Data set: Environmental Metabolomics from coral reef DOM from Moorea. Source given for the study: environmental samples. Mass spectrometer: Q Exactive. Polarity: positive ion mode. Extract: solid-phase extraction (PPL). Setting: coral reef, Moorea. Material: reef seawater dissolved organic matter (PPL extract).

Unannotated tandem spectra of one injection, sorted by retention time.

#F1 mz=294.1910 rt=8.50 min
143.107(0.368)|117.055(1.000)|111.081(0.061)|83.086(0.132)

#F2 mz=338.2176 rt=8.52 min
247.097(0.027)|161.081(0.220)|155.107(0.026)|143.107(0.311)|117.055(1.000)|111.081(0.055)|83.086(0.116)

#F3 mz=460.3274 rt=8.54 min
443.301(0.160)|425.290(0.274)|355.212(0.099)|319.227(0.087)|315.181(0.560)|275.201(0.510)|231.175(0.274)|209.117(0.177)|
201.128(0.078)|177.112(0.133)|175.112(0.473)|165.091(0.481)|161.096(0.065)|147.081(0.073)|133.086(0.908)|133.065(0.240)|
129.128(0.342)|121.065(0.881)|111.117(0.370)|93.070(0.106)|89.060(1.000)|87.044(0.060)

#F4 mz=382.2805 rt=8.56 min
365.253(0.025)|347.186(0.049)|333.228(0.330)|201.149(0.029)|195.123(0.028)|183.138(0.300)|177.112(0.467)|171.138(0.530)|
157.123(0.058)|139.112(0.535)|133.086(0.391)|121.101(0.140)|117.055(0.043)|111.117(0.056)|99.044(0.037)|97.101(0.060)|
97.065(0.046)|95.086(0.047)|93.070(0.052)|89.060(1.000)|87.044(0.027)|81.070(0.074)

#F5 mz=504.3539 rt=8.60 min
487.327(0.060)|469.317(0.160)|447.349(0.104)|359.207(0.266)|275.201(0.431)|231.175(0.217)|209.118(0.131)|201.128(0.063)|
177.113(0.203)|175.112(0.478)|165.091(0.367)|161.097(0.111)|147.082(0.119)|133.086(0.827)|133.065(0.210)|129.128(0.142)|
121.065(0.667)|111.117(0.280)|99.044(0.100)|93.070(0.061)|89.060(1.000)|87.045(0.122)

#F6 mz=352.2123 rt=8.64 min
352.213(0.724)|335.185(0.095)|324.217(0.071)|317.175(0.073)|236.136(0.067)|221.117(0.080)|193.123(0.249)|183.138(0.074)|
183.102(0.142)|175.111(0.073)|165.128(0.176)|165.091(0.340)|147.117(0.114)|147.081(0.074)|132.102(0.079)|130.086(0.093)|
121.101(0.140)|119.086(0.100)|107.086(0.070)|103.039(0.113)|86.097(1.000)|84.081(0.143)

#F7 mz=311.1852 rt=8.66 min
311.186(0.395)|293.175(0.233)|275.165(0.163)|255.123(0.720)|237.112(0.576)|225.112(0.629)|219.102(0.173)|211.096(0.169)|
209.117(0.198)|193.086(0.274)|191.107(0.226)|175.112(0.164)|169.050(0.217)|165.091(0.430)|163.112(0.183)|153.055(1.000)|
135.044(0.364)|123.081(0.157)|121.101(0.207)|119.086(0.171)|109.065(0.245)|79.055(0.189)

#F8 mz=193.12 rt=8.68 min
193.123(1.000)|175.149(0.008)|175.112(0.009)|175.075(0.009)|165.128(0.012)|147.117(0.013)|147.081(0.008)|137.060(0.365)|
135.117(0.008)|135.081(0.015)|133.102(0.017)|133.065(0.008)|120.053(0.174)|119.086(0.011)|119.049(0.106)|107.086(0.009)|
105.070(0.014)|101.079(0.007)|100.076(0.008)|91.054(0.007)

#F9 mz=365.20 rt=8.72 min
365.195(1.000)|347.185(0.234)|333.170(0.168)|329.174(0.168)|287.165(0.191)|273.149(0.197)|213.128(0.188)|187.112(0.170)|
173.133(0.177)|173.097(0.190)|171.117(0.175)|145.101(0.244)|135.081(0.221)|133.102(0.247)|131.086(0.166)|121.102(0.177)|
119.086(0.195)|109.101(0.200)|107.086(0.171)|105.070(0.219)|95.085(0.201)|81.070(0.223)

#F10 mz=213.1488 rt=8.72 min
213.146(0.192)|195.138(0.573)|181.123(0.045)|172.170(0.056)|171.138(0.043)|153.127(0.059)|139.112(0.045)|139.075(0.133)|
139.039(0.049)|135.117(0.057)|127.076(1.000)|121.101(0.068)|111.081(0.051)|109.101(0.038)|109.065(0.053)|107.086(0.053)|
95.086(0.044)|93.070(0.052)|88.076(0.071)|83.086(0.090)|81.070(0.054)|75.044(0.065)

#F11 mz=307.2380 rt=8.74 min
307.238(0.552)|289.227(1.000)|261.233(0.212)

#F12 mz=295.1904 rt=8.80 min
295.190(0.135)|277.180(0.163)|267.196(0.810)|249.185(0.245)|239.128(0.474)|221.118(0.699)|211.133(0.233)|197.117(0.147)|
193.123(1.000)|183.065(0.388)|179.107(0.479)|175.112(0.305)|165.055(0.490)|153.055(0.208)|151.112(0.145)|137.060(0.425)|
133.101(0.308)|123.044(0.234)|119.086(0.145)|101.023(0.450)|97.101(0.210)|83.086(0.284)

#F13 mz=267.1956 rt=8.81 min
267.196(1.000)|249.186(0.081)|221.190(0.072)|211.133(0.124)|197.117(0.231)|193.123(0.339)|179.107(0.349)|175.112(0.071)|
161.096(0.109)|151.112(0.192)|147.117(0.110)|137.096(0.099)|133.101(0.245)|121.101(0.059)|119.086(0.197)|111.117(0.129)|
109.101(0.081)|107.086(0.060)|101.023(0.543)|97.101(0.299)|95.086(0.072)|83.086(0.142)

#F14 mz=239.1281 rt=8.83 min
239.127(0.672)|221.153(0.468)|221.117(1.000)|207.138(0.381)|193.122(0.424)|189.164(0.371)|179.107(0.815)|177.127(0.341)|
165.055(0.553)|163.112(0.380)|163.076(0.416)|161.132(0.450)|153.055(0.716)|149.060(0.410)|147.117(0.471)|133.101(0.814)|
123.081(0.367)|121.101(0.549)|119.086(0.614)|107.086(0.399)|105.034(0.906)|95.086(0.426)

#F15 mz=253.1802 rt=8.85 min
235.170(0.040)|221.154(0.070)|217.159(0.050)|203.143(0.061)|179.143(0.036)|175.149(0.048)|163.112(0.045)|161.133(0.038)|
161.096(0.035)|159.117(0.050)|145.101(0.058)|133.101(0.050)|127.076(1.000)|121.101(0.106)|119.086(0.074)|109.101(0.038)|
109.065(0.042)|107.086(0.070)|95.086(0.040)|95.049(0.771)|85.065(0.046)|81.070(0.041)

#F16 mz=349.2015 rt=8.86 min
349.201(1.000)|331.190(0.464)|313.180(0.314)|303.196(0.193)|285.186(0.359)|275.164(0.253)|271.170(0.219)|257.154(0.605)|
247.096(0.173)|229.122(0.254)|221.118(0.185)|219.102(0.312)|211.148(0.242)|203.107(0.264)|193.086(0.230)|183.116(0.170)|
173.096(0.189)|163.112(0.205)|159.117(0.164)|119.085(0.193)|109.101(0.168)|107.086(0.190)

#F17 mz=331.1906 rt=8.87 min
331.190(1.000)|313.180(0.505)|295.170(0.119)|285.185(0.147)|271.171(0.159)|267.175(0.147)|257.154(0.119)|253.160(0.118)|
225.164(0.106)|211.149(0.132)|197.133(0.133)|159.117(0.104)|157.102(0.139)|145.102(0.108)|133.102(0.102)|121.101(0.137)|
119.086(0.164)|109.101(0.116)|109.065(0.100)|107.085(0.158)|95.086(0.139)|93.070(0.100)

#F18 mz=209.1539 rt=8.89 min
209.154(0.304)|191.143(0.297)|173.133(0.479)|163.148(0.145)|151.112(0.294)|149.133(0.193)|149.096(0.121)|147.117(0.130)|
145.101(0.104)|135.117(0.099)|135.081(0.154)|133.101(0.729)|131.086(0.297)|121.101(0.181)|107.086(1.000)|105.070(0.280)|
97.065(0.241)|95.086(0.752)|93.070(0.196)|85.065(0.203)|84.960(0.257)|81.070(0.281)

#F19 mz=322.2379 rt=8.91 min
305.175(0.060)|304.200(0.021)|287.165(0.027)|266.175(1.000)|259.170(0.035)|249.149(0.023)|219.175(0.066)|210.113(0.688)|
193.086(0.044)|163.112(0.171)|149.060(0.084)|138.118(0.025)|107.049(0.050)

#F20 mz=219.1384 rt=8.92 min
219.139(1.000)|201.128(0.070)|201.090(0.050)|191.107(0.023)|177.127(0.022)|177.092(0.027)|173.133(0.118)|173.097(0.064)|
163.076(0.130)|161.133(0.025)|159.118(0.105)|159.081(0.092)|145.102(0.105)|135.081(0.058)|133.101(0.037)|131.086(0.071)|
119.086(0.076)|109.065(0.027)|107.086(0.044)|105.070(0.043)|91.054(0.026)|81.070(0.044)

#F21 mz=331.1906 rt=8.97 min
331.190(1.000)|313.180(0.306)|299.165(0.106)|295.170(0.113)|285.185(0.150)|271.169(0.129)|229.123(0.120)|225.129(0.120)|
211.112(0.108)|183.117(0.118)|159.081(0.127)|157.102(0.135)|147.081(0.105)|135.081(0.116)|133.102(0.132)|123.081(0.120)|
119.086(0.124)|111.080(0.175)|109.101(0.133)|107.086(0.186)|95.086(0.157)|93.070(0.121)

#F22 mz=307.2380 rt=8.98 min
307.238(0.609)|289.228(1.000)|261.233(0.226)|205.171(0.021)

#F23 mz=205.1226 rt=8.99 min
205.123(0.113)|145.101(0.021)|122.073(1.000)|121.065(0.240)|107.049(0.156)

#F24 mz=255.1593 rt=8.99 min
255.160(0.262)|237.148(0.128)|209.154(0.060)|205.123(0.040)|199.097(1.000)|195.138(0.074)|181.086(0.769)|177.128(0.050)|
167.143(0.078)|153.091(0.122)|143.034(0.112)|137.096(0.035)|135.081(0.036)|125.096(0.059)|125.024(0.222)|121.101(0.052)|
109.101(0.054)|107.085(0.053)|97.065(0.035)|95.086(0.051)|81.070(0.043)|75.044(0.073)

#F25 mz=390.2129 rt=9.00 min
373.186(1.000)|245.139(0.090)|227.128(0.119)|187.097(0.957)|169.086(0.177)|147.065(0.030)|129.055(0.171)|111.044(0.517)|
101.060(0.145)|95.086(0.024)|85.029(0.024)|83.049(0.086)

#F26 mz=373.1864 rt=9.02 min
373.188(0.391)|245.138(0.065)|227.128(0.101)|187.097(1.000)|172.943(0.028)|169.086(0.175)|147.065(0.053)|141.091(0.026)|
129.055(0.250)|123.081(0.030)|111.044(0.683)|101.060(0.238)|95.086(0.039)|85.029(0.026)|83.049(0.142)

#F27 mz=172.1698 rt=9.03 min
172.170(1.000)|148.977(0.009)|116.107(0.030)|109.101(0.021)|102.091(0.103)|100.076(0.010)|95.086(0.008)|89.071(0.007)|
88.076(0.199)|85.102(0.009)|81.070(0.007)

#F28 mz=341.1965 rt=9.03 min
341.197(0.313)|323.185(0.167)|309.169(0.233)|295.190(0.032)|291.159(0.437)|281.175(0.026)|263.164(1.000)|253.107(0.075)|
235.097(0.114)|207.102(0.115)|193.086(0.122)|189.091(0.026)|175.076(0.032)|167.107(0.062)|149.096(0.029)|115.039(0.122)|
111.044(0.020)|97.065(0.347)

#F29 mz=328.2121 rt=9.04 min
311.185(0.445)|310.252(0.063)|293.175(0.665)|275.164(1.000)|265.180(0.111)|257.154(0.273)|247.169(0.357)|233.153(0.066)|
233.117(0.098)|231.174(0.073)|229.159(0.555)|219.102(0.127)|215.144(0.102)|201.164(0.222)|199.148(0.067)|191.107(0.136)|
187.148(0.072)|159.117(0.058)|149.096(0.336)|121.101(0.058)|117.055(0.078)|107.086(0.089)

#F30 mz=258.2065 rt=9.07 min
226.180(1.000)|208.170(0.074)|198.185(0.038)|191.143(0.023)|181.159(0.102)|180.175(0.233)|173.133(0.078)|163.148(0.212)|
135.117(0.023)|131.086(0.024)|124.112(0.021)|121.101(0.063)|111.081(0.025)|109.101(0.023)|107.086(0.079)|97.101(0.056)|
97.065(0.027)|95.086(0.071)|93.070(0.035)|83.086(0.071)|81.070(0.082)

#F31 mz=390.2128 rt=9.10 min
373.186(1.000)|245.138(0.085)|227.128(0.152)|226.144(0.034)|187.097(0.827)|169.086(0.134)|147.066(0.025)|132.102(0.025)|
129.055(0.137)|111.044(0.396)|107.086(0.024)|101.060(0.117)|95.086(0.036)|86.097(0.038)|83.049(0.059)

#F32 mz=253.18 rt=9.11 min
253.180(0.943)|235.170(0.055)|217.159(0.057)|197.117(0.471)|193.122(0.032)|179.107(0.037)|175.149(0.034)|161.096(0.030)|
159.117(0.031)|155.107(1.000)|147.117(0.035)|141.055(0.047)|133.101(0.043)|127.112(0.399)|125.096(0.035)|121.101(0.051)|
119.086(0.039)|109.101(0.396)|107.086(0.058)|99.081(0.052)|99.044(0.107)|95.085(0.037)

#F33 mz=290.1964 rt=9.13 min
241.144(0.466)|227.128(1.000)|209.117(0.276)|191.107(0.518)|181.122(0.397)|173.096(0.065)|163.112(0.300)|153.128(0.166)|
149.096(0.030)|147.117(0.035)|145.101(0.050)|135.117(0.068)|121.101(0.036)|115.039(0.034)|111.081(0.038)|111.044(0.196)|
109.101(0.077)|83.049(0.025)

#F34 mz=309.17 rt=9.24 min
309.169(1.000)|291.233(0.045)|291.164(0.047)|263.164(0.066)|245.154(0.042)|235.097(0.028)|231.138(0.046)|209.154(0.033)|
207.102(0.078)|191.143(0.034)|189.092(0.028)|179.106(0.026)|153.091(0.048)|133.102(0.033)|121.101(0.064)|119.086(0.040)|
109.101(0.033)|107.086(0.070)|101.024(0.109)|95.086(0.038)|93.070(0.030)|81.070(0.029)

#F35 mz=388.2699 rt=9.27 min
371.244(0.861)|315.181(0.636)|271.153(0.059)|265.180(0.141)|227.128(0.110)|221.154(0.518)|209.118(0.166)|177.128(0.374)|
177.113(0.127)|167.107(0.028)|165.091(0.523)|163.112(0.030)|159.117(0.037)|149.097(0.035)|147.081(0.231)|133.086(0.789)|
121.065(0.800)|119.049(0.033)|93.070(0.077)|91.054(0.036)|89.060(1.000)|87.044(0.049)

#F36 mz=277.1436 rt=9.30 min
277.141(0.449)|259.169(0.590)|259.133(0.341)|245.116(0.551)|217.159(0.454)|217.123(0.601)|203.143(0.293)|203.107(0.481)|
177.128(0.360)|173.133(0.332)|161.096(0.730)|159.117(0.428)|157.101(0.370)|149.024(1.000)|145.102(0.382)|133.101(0.387)|
123.080(0.803)|119.086(0.336)|109.101(0.300)|107.086(0.420)|105.070(0.300)|81.070(0.297)

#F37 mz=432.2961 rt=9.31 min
415.270(0.552)|359.207(0.211)|271.155(0.064)|265.180(0.132)|221.154(0.717)|209.117(0.110)|203.142(0.034)|177.128(0.406)|
177.112(0.222)|167.107(0.063)|165.091(0.365)|163.112(0.039)|159.117(0.046)|149.096(0.048)|147.081(0.221)|133.086(0.656)|
121.065(0.518)|119.085(0.034)|107.086(0.039)|93.070(0.074)|89.060(1.000)|87.044(0.071)

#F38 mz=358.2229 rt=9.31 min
341.197(0.115)|323.186(0.171)|309.170(0.688)|295.190(0.074)|291.159(0.189)|249.149(0.081)|239.128(0.123)|225.113(1.000)|
221.118(0.083)|211.097(0.067)|209.154(0.060)|207.102(0.720)|193.086(0.074)|183.066(0.135)|179.107(0.230)|165.091(0.906)|
151.039(0.047)|137.096(0.053)|119.086(0.048)|109.101(0.043)|98.984(0.060)|97.065(0.047)

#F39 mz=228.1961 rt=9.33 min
228.196(0.160)|211.169(0.107)|193.159(0.344)|175.148(0.793)|151.148(0.120)|149.133(0.081)|147.117(0.149)|137.096(0.100)|
135.117(0.071)|133.101(0.239)|123.117(0.082)|119.086(0.186)|111.080(0.105)|109.101(0.662)|107.086(0.081)|105.070(0.072)|
97.101(0.281)|97.065(0.090)|95.086(1.000)|93.070(0.123)|83.086(0.385)|81.070(0.418)

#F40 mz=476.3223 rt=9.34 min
476.318(0.106)|459.295(0.426)|441.154(0.133)|293.138(0.072)|265.181(0.187)|235.098(0.195)|221.154(0.568)|209.118(0.091)|
207.066(0.122)|191.108(0.049)|177.128(0.472)|177.112(0.230)|165.091(0.217)|149.097(0.049)|149.024(0.276)|147.081(0.198)|
133.086(0.714)|131.070(0.074)|121.065(0.451)|107.086(0.079)|89.060(1.000)|87.044(0.119)

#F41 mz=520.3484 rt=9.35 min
503.326(0.325)|265.181(0.201)|221.154(0.632)|215.145(0.056)|177.128(0.372)|177.112(0.220)|175.112(0.055)|165.091(0.175)|
163.075(0.057)|159.117(0.051)|149.097(0.074)|147.081(0.217)|137.096(0.054)|135.080(0.080)|133.086(0.777)|121.065(0.338)|
119.086(0.052)|107.086(0.060)|93.070(0.064)|89.060(1.000)|87.044(0.188)|79.054(0.052)

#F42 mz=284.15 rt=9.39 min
267.123(0.027)|249.149(0.079)|221.154(0.027)|217.123(0.047)|193.123(0.027)|189.128(0.076)|163.076(0.721)|161.133(0.022)|
147.117(0.054)|145.086(1.000)|114.091(0.023)|105.034(0.375)|87.044(0.117)|85.065(0.022)

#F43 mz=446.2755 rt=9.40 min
446.275(0.088)|429.250(0.132)|373.187(0.129)|309.171(0.074)|265.180(0.093)|241.143(0.345)|221.154(0.321)|221.119(0.090)|
179.107(0.157)|177.127(0.211)|175.097(0.100)|165.091(0.203)|149.096(0.070)|147.081(0.134)|147.065(0.095)|135.081(0.221)|
133.086(0.158)|131.070(0.450)|121.065(0.305)|103.039(1.000)|89.060(0.171)|87.044(0.544)

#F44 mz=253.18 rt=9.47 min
253.181(0.269)|235.170(0.053)|221.154(0.049)|203.180(0.118)|197.117(1.000)|179.107(0.098)|175.148(0.048)|163.076(0.159)|
147.117(0.058)|133.101(0.079)|127.076(0.050)|121.101(0.064)|119.086(0.053)|113.060(0.057)|109.101(0.067)|107.086(0.061)|
105.034(0.131)|95.086(0.083)|95.049(0.130)|93.070(0.054)|85.065(0.063)|81.070(0.053)

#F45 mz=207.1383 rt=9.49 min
207.138(1.000)|189.164(0.145)|189.127(0.271)|189.091(0.153)|165.128(0.208)|161.132(0.386)|151.075(0.201)|149.096(0.556)|
147.117(0.527)|147.081(0.277)|137.097(0.154)|133.102(0.341)|123.080(0.148)|121.101(0.236)|119.086(0.431)|115.964(0.229)|
107.086(0.493)|105.070(0.371)|95.086(0.174)|93.070(0.211)|85.065(0.263)|81.070(0.170)

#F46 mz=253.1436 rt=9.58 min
253.142(0.147)|221.118(0.284)|203.180(0.092)|195.138(0.049)|193.122(0.234)|180.115(0.042)|179.107(1.000)|165.091(0.078)|
165.055(0.098)|161.096(0.083)|147.117(0.049)|137.096(0.043)|137.060(0.185)|133.101(0.096)|121.101(0.067)|119.086(0.073)|
109.101(0.071)|107.086(0.057)|105.070(0.051)|95.086(0.067)|95.049(0.045)|81.070(0.055)

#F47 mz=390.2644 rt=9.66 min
390.268(0.484)|226.145(0.245)|188.116(0.195)|187.112(0.157)|171.117(0.246)|157.102(0.240)|145.102(0.279)|143.086(0.205)|
133.101(0.218)|132.102(0.696)|131.086(0.257)|130.086(0.222)|121.101(0.154)|119.086(0.269)|109.101(0.182)|107.086(0.471)|
105.070(0.327)|95.086(0.190)|93.070(0.253)|91.054(0.208)|86.097(1.000)|81.070(0.174)

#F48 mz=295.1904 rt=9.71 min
295.190(0.455)|277.179(0.294)|267.196(0.712)|263.164(0.633)|249.185(0.421)|239.128(0.464)|235.169(0.267)|221.153(0.569)|
221.117(1.000)|207.102(0.636)|193.122(0.922)|179.107(0.931)|175.112(0.565)|165.055(0.378)|161.096(0.327)|137.060(0.328)|
133.101(0.397)|119.086(0.331)|115.039(0.858)|101.023(0.379)|85.029(0.309)|83.086(0.477)

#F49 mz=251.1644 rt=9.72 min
251.165(1.000)|233.155(0.020)|195.102(0.869)|177.091(0.019)|177.073(0.025)|163.058(0.021)|149.042(0.018)|139.039(0.157)

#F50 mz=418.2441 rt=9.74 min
401.218(1.000)|273.170(0.072)|255.159(0.058)|201.112(0.628)|183.102(0.071)|165.091(0.021)|147.065(0.039)|129.055(0.154)|
111.044(0.288)|101.060(0.081)|83.049(0.038)

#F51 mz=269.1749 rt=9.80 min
269.172(0.097)|237.149(0.056)|195.138(1.000)|193.159(0.085)|191.143(0.075)|177.128(0.025)|175.148(0.043)|167.143(0.075)|
153.091(0.025)|151.148(0.118)|149.133(0.131)|139.075(0.119)|137.096(0.083)|135.117(0.030)|135.081(0.109)|125.096(0.040)|
123.117(0.038)|121.101(0.027)|111.081(0.029)|109.101(0.196)|107.086(0.051)|95.086(0.077)

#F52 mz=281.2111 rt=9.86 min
281.214(0.434)|249.185(0.039)|225.149(0.059)|221.190(0.057)|211.133(0.065)|207.139(0.058)|193.123(0.310)|179.107(0.222)|
175.112(0.063)|161.096(0.082)|151.112(0.173)|147.117(0.080)|137.096(0.087)|133.101(0.201)|121.101(0.041)|119.086(0.137)|
115.039(1.000)|109.101(0.043)|107.086(0.040)|95.086(0.057)|87.044(0.127)|83.086(0.053)

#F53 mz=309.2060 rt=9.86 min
281.211(0.645)|277.180(0.148)|253.144(0.302)|249.185(0.253)|239.128(0.096)|225.149(0.133)|221.118(0.632)|197.081(0.176)|
193.122(0.943)|179.107(0.313)|175.112(0.240)|165.055(0.402)|161.096(0.095)|153.055(0.148)|151.112(0.133)|147.117(0.119)|
137.060(0.350)|133.101(0.272)|123.044(0.109)|119.086(0.112)|115.039(1.000)|83.086(0.141)

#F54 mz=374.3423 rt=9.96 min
374.342(1.000)|292.264(0.015)|261.222(0.018)|248.201(0.016)|191.143(0.007)|166.123(0.019)|135.081(0.022)|127.148(0.009)|
126.128(0.017)|114.128(0.098)|85.101(0.105)|83.086(0.006)

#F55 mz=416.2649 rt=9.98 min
416.264(0.058)|361.186(0.021)|343.176(0.056)|265.180(0.050)|221.154(0.136)|209.118(0.046)|197.118(0.045)|177.128(0.118)|
165.091(0.094)|161.081(0.088)|147.081(0.058)|135.081(0.026)|121.065(0.153)|117.055(1.000)|87.044(0.034)

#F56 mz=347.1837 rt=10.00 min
347.184(1.000)|329.212(0.032)|329.175(0.026)|315.196(0.039)|315.159(0.021)|303.195(0.026)|297.185(0.025)|283.169(0.022)|
163.112(0.034)|149.096(0.023)|145.102(0.029)|135.117(0.023)|133.101(0.024)|129.018(0.021)|121.101(0.042)|119.086(0.031)|
109.101(0.028)|107.086(0.041)|97.065(0.021)|95.086(0.043)|93.070(0.027)|81.070(0.041)

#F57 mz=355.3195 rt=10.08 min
355.319(1.000)|306.209(0.030)|208.172(0.209)|206.156(0.026)|190.162(0.321)|176.146(0.044)|158.136(0.563)|157.132(0.037)|
140.125(0.399)|139.121(0.027)|134.108(0.039)|133.105(0.068)|132.101(0.024)|129.137(0.048)|115.121(0.057)|115.076(0.130)|
114.118(0.060)|113.106(0.036)|112.102(0.041)|99.044(0.023)|96.071(0.022)|85.084(0.023)

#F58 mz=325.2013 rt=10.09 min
325.201(0.050)|293.175(0.075)|269.138(0.193)|251.128(0.025)|237.112(0.864)|219.102(0.030)|209.118(1.000)|191.107(0.052)|
181.122(0.028)|181.050(0.053)|153.055(0.083)|115.039(0.029)|111.044(0.054)

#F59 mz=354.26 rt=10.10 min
305.205(0.062)|207.169(0.430)|205.153(0.048)|189.158(0.623)|175.143(0.077)|157.132(1.000)|156.129(0.047)|139.121(0.679)|
138.118(0.034)|134.080(0.043)|133.105(0.098)|132.101(0.096)|130.086(0.033)|129.137(0.042)|128.134(0.077)|115.075(0.263)|
114.118(0.112)|113.115(0.075)|112.102(0.065)|111.099(0.047)|102.054(0.036)|99.044(0.038)

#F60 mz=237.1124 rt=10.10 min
237.113(0.142)|209.118(1.000)|201.164(0.093)|191.107(0.165)|181.123(0.265)|181.050(0.089)|177.128(0.078)|172.978(0.073)|
163.112(0.145)|161.133(0.083)|159.118(0.078)|153.055(0.189)|149.096(0.087)|145.101(0.087)|135.117(0.082)|125.060(0.081)|
121.101(0.143)|111.044(0.190)|107.086(0.125)|105.070(0.075)|95.086(0.094)|93.070(0.084)
